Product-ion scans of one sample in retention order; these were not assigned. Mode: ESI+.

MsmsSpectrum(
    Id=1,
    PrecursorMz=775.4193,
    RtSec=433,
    MZ=[278.055, 495.136, 496.119, 497.113, 523.170, 540.167, 678.286, 684.429, 696.316, 697.355, 702.398, 738.302, 739.330, 740.397, 755.424, 756.346, 757.304, 758.377],
    abundance=[175, 255, 330, 117, 38, 59, 37, 32, 97, 43, 59, 59, 41, 32, 77, 1000, 573, 198]
)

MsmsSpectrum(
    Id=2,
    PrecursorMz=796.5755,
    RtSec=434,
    MZ=[496.127, 497.130, 499.160, 542.163, 543.150, 544.171, 561.126, 563.111, 634.257, 652.260, 750.339, 758.330, 759.222, 760.312, 776.363, 777.325, 778.333, 779.324],
    abundance=[94, 77, 109, 106, 369, 146, 207, 78, 84, 73, 80, 131, 186, 223, 366, 397, 1000, 201]
)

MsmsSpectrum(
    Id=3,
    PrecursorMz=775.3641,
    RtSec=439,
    MZ=[278.058, 495.231, 496.126, 497.105, 524.135, 540.165, 541.122, 660.303, 696.300, 697.329, 702.331, 714.304, 739.341, 755.297, 756.324, 757.387, 758.342, 759.306],
    abundance=[308, 59, 163, 58, 43, 205, 72, 66, 153, 100, 46, 55, 79, 113, 1000, 646, 335, 60]
)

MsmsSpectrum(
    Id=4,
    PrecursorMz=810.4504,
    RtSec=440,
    MZ=[496.094, 497.079, 541.094, 558.132, 559.149, 751.311, 765.305, 766.311, 767.309, 773.254, 773.995, 774.301, 789.952, 790.344, 791.304, 792.331, 793.259, 794.482],
    abundance=[686, 487, 221, 699, 212, 206, 298, 434, 368, 235, 624, 497, 262, 633, 948, 1000, 572, 210]
)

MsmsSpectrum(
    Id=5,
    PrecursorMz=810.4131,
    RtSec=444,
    MZ=[262.039, 425.908, 730.480, 748.282, 750.258, 752.308, 758.315, 765.353, 766.315, 774.444, 775.366, 781.322, 790.371, 790.839, 791.336, 792.353, 793.428, 794.428],
    abundance=[88, 85, 87, 130, 112, 82, 126, 138, 91, 162, 240, 113, 179, 88, 1000, 770, 517, 184]
)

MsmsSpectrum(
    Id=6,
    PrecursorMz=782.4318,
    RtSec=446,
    MZ=[262.108, 280.098, 704.359, 717.359, 718.401, 720.432, 721.337, 722.243, 735.378, 736.400, 745.282, 746.211, 746.388, 762.352, 763.355, 764.375, 765.348, 766.358],
    abundance=[103, 201, 103, 108, 75, 57, 67, 56, 260, 96, 100, 71, 71, 254, 1000, 540, 260, 226]
)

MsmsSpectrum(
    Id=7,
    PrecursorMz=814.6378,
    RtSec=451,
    MZ=[652.320, 653.286, 760.344, 761.372, 778.356, 779.321, 794.576, 795.705, 796.300, 796.731, 797.300, 797.756, 798.341],
    abundance=[198, 50, 65, 33, 1000, 268, 32, 45, 613, 48, 154, 81, 39]
)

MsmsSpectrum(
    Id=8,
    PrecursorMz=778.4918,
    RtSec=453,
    MZ=[696.292, 702.443, 714.281, 730.296, 731.270, 732.301, 733.290, 734.311, 742.341, 743.308, 750.310, 751.346, 758.244, 758.482, 759.262, 760.296, 761.288, 762.332],
    abundance=[63, 93, 86, 1000, 467, 214, 97, 59, 185, 81, 115, 150, 128, 47, 99, 566, 312, 66]
)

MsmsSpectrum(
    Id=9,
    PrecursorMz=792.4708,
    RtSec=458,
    MZ=[722.316, 740.292, 754.291, 755.273, 756.310, 772.369, 773.390, 774.354, 775.294],
    abundance=[33, 95, 48, 38, 32, 109, 95, 1000, 489]
)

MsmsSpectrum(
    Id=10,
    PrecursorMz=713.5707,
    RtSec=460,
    MZ=[494.206, 495.211, 563.246, 580.205, 646.276, 647.234, 648.271, 658.208, 659.277, 677.277, 678.282, 693.304, 694.394, 695.314, 696.268, 697.334],
    abundance=[723, 198, 38, 32, 69, 56, 65, 37, 50, 68, 93, 41, 126, 1000, 397, 124]
)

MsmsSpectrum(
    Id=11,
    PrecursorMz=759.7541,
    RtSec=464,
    MZ=[278.078, 279.094, 462.059, 463.041, 494.120, 517.179, 535.175, 536.154, 686.380, 687.372, 688.374, 698.338, 725.230, 739.314, 740.270, 741.395, 742.365, 743.338],
    abundance=[1000, 136, 50, 41, 112, 51, 368, 143, 424, 201, 83, 62, 56, 48, 153, 218, 136, 60]
)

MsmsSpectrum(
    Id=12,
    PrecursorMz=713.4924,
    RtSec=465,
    MZ=[494.212, 495.155, 496.143, 550.172, 568.172, 569.182, 580.160, 646.284, 647.278, 648.196, 658.267, 676.237, 677.329, 678.259, 694.290, 695.305, 696.320, 697.291],
    abundance=[1000, 264, 58, 72, 106, 72, 103, 93, 105, 75, 71, 55, 107, 89, 243, 556, 309, 114]
)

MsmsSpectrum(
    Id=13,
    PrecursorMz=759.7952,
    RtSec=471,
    MZ=[260.064, 262.137, 278.062, 535.134, 536.228, 680.268, 685.302, 686.473, 687.376, 699.256, 723.221, 725.196, 727.328, 740.392, 741.208, 742.218, 743.212],
    abundance=[36, 36, 124, 51, 35, 31, 38, 48, 37, 38, 63, 82, 31, 83, 1000, 544, 167]
)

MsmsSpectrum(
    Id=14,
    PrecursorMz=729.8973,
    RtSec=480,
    MZ=[514.159, 710.282, 711.353, 712.285, 713.324],
    abundance=[43, 32, 1000, 452, 132]
)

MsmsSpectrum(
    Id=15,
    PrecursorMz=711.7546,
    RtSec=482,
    MZ=[494.210, 549.260, 551.205, 552.195, 567.241, 568.188, 579.191, 617.257, 645.236, 646.276, 647.268, 657.262, 675.268, 677.298, 692.277, 693.292, 694.307, 695.244],
    abundance=[1000, 168, 375, 137, 392, 181, 126, 316, 633, 153, 141, 293, 263, 122, 322, 452, 262, 300]
)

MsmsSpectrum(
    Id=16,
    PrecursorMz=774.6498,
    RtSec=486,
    MZ=[450.173, 462.181, 470.139, 540.137, 541.119, 558.227, 559.245, 576.234, 577.231, 594.245, 595.237, 738.313, 739.341, 754.413, 755.325, 756.366, 757.336, 758.354],
    abundance=[73, 58, 63, 709, 163, 140, 68, 225, 82, 96, 51, 71, 49, 61, 129, 1000, 415, 157]
)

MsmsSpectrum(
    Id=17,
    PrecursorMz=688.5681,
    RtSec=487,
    MZ=[379.921, 391.864, 407.877, 408.873, 447.958, 463.906, 464.954, 614.156, 615.104, 632.136, 633.116, 634.110, 654.133, 659.341, 669.306, 670.209, 671.230, 672.185],
    abundance=[38, 39, 231, 44, 39, 114, 53, 99, 39, 1000, 453, 81, 37, 37, 194, 250, 154, 73]
)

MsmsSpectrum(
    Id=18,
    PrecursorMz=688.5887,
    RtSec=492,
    MZ=[407.773, 408.882, 447.828, 463.056, 463.822, 466.030, 514.096, 515.104, 614.258, 632.110, 633.128, 652.138, 653.182, 659.365, 669.348, 670.292, 671.312, 672.267],
    abundance=[277, 168, 312, 179, 155, 139, 254, 167, 271, 1000, 589, 196, 226, 199, 998, 856, 810, 477]
)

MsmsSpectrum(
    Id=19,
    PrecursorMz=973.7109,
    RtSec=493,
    MZ=[571.190, 572.184, 733.351, 734.387, 749.342, 912.604, 913.455, 935.499, 936.568, 937.512, 938.536, 939.600, 952.683, 953.660, 954.638, 955.592, 956.539, 957.518],
    abundance=[792, 128, 82, 52, 41, 73, 36, 62, 72, 202, 155, 51, 54, 222, 188, 1000, 763, 271]
)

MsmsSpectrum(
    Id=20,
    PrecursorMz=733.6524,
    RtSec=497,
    MZ=[220.086, 478.082, 482.172, 496.117, 497.139, 514.116, 515.112, 713.370, 714.363, 715.374],
    abundance=[233, 42, 42, 59, 37, 1000, 289, 34, 32, 39]
)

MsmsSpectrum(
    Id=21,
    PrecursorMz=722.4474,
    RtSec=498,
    MZ=[232.088, 602.254, 632.262, 650.292, 651.321, 661.353, 670.360, 676.417, 677.393, 685.261, 686.359, 687.286, 688.358, 702.333, 703.409, 704.321, 705.263, 706.410],
    abundance=[291, 155, 238, 127, 154, 154, 136, 271, 118, 163, 273, 321, 422, 681, 491, 1000, 764, 270]
)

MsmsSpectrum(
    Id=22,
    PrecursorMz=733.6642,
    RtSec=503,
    MZ=[220.109, 221.092, 262.007, 483.141, 496.092, 497.094, 498.122, 514.114, 515.106, 698.317, 713.375, 714.280, 715.343, 716.385, 717.436],
    abundance=[258, 33, 49, 40, 90, 31, 75, 1000, 354, 31, 37, 149, 152, 255, 261]
)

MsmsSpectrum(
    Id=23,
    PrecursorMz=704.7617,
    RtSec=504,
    MZ=[232.137, 452.082, 453.166, 454.154, 464.093, 465.121, 466.150, 480.022, 481.044, 621.288, 668.351, 669.351, 670.416, 676.386, 685.280, 686.427, 687.341, 688.302],
    abundance=[101, 65, 76, 103, 351, 89, 56, 62, 90, 63, 465, 284, 102, 52, 156, 1000, 628, 247]
)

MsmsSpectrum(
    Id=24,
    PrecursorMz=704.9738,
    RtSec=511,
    MZ=[232.075, 438.179, 453.079, 464.092, 465.062, 467.057, 471.073, 472.081, 627.238, 668.288, 669.364, 670.276, 685.408, 686.345, 687.322, 688.313, 689.361, 703.415],
    abundance=[430, 151, 139, 182, 137, 127, 323, 128, 119, 180, 186, 123, 712, 958, 1000, 876, 120, 282]
)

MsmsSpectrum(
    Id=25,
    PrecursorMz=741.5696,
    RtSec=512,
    MZ=[262.070, 263.081, 492.137, 517.127, 519.154, 649.231, 650.291, 668.334, 669.302, 670.389, 704.346, 705.297, 706.263, 721.264, 722.335, 723.333, 724.304, 725.429],
    abundance=[1000, 179, 260, 392, 565, 316, 293, 261, 274, 547, 391, 366, 187, 471, 622, 619, 557, 495]
)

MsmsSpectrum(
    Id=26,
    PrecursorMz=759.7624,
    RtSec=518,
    MZ=[262.092, 263.063, 480.100, 507.189, 508.183, 510.114, 519.158, 535.172, 668.393, 669.402, 686.369, 687.416, 723.426, 724.469, 739.471, 741.452, 742.385, 743.402],
    abundance=[709, 155, 197, 139, 57, 52, 44, 50, 137, 48, 161, 91, 107, 44, 55, 1000, 456, 130]
)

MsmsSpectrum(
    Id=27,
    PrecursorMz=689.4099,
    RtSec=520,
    MZ=[382.877, 408.059, 464.087, 465.104, 466.956, 539.161, 587.107, 588.090, 605.135, 606.135, 632.312, 633.170, 645.189, 653.166, 669.227, 670.311, 671.180, 672.156],
    abundance=[83, 105, 622, 217, 108, 292, 361, 132, 470, 143, 134, 216, 84, 146, 103, 227, 1000, 424]
)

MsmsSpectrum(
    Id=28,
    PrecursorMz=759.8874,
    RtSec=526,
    MZ=[262.067, 263.099, 480.105, 481.130, 507.177, 508.163, 535.117, 536.214, 668.383, 686.354, 687.427, 723.481, 724.419, 739.440, 740.274, 741.431, 742.412, 743.427],
    abundance=[919, 156, 136, 59, 229, 74, 49, 60, 115, 218, 99, 135, 57, 83, 69, 1000, 683, 170]
)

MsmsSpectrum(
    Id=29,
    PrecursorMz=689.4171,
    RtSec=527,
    MZ=[352.095, 353.091, 437.167, 438.189, 439.167, 451.031, 464.101, 465.043, 587.115, 605.156, 632.160, 633.183, 653.199, 654.253, 670.217, 671.213, 672.210, 673.243],
    abundance=[330, 192, 1000, 530, 106, 148, 348, 152, 133, 209, 112, 106, 105, 115, 107, 603, 275, 223]
)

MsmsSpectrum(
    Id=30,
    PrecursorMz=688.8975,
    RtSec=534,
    MZ=[218.088, 324.129, 352.114, 353.128, 354.130, 355.082, 394.157, 406.185, 422.168, 437.204, 438.174, 439.235, 448.928, 451.118, 653.193, 670.333, 671.253, 672.122],
    abundance=[70, 114, 397, 185, 49, 132, 55, 85, 68, 1000, 627, 127, 52, 58, 130, 75, 256, 63]
)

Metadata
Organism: Fungi
Mass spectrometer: amaZon X
Preparation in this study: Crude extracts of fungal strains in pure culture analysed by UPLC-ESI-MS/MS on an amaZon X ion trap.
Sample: material: crude extract of pure fungal culture; setting: root endosphere isolate; method: UPLC-ESI-MS/MS, amaZon X
Project: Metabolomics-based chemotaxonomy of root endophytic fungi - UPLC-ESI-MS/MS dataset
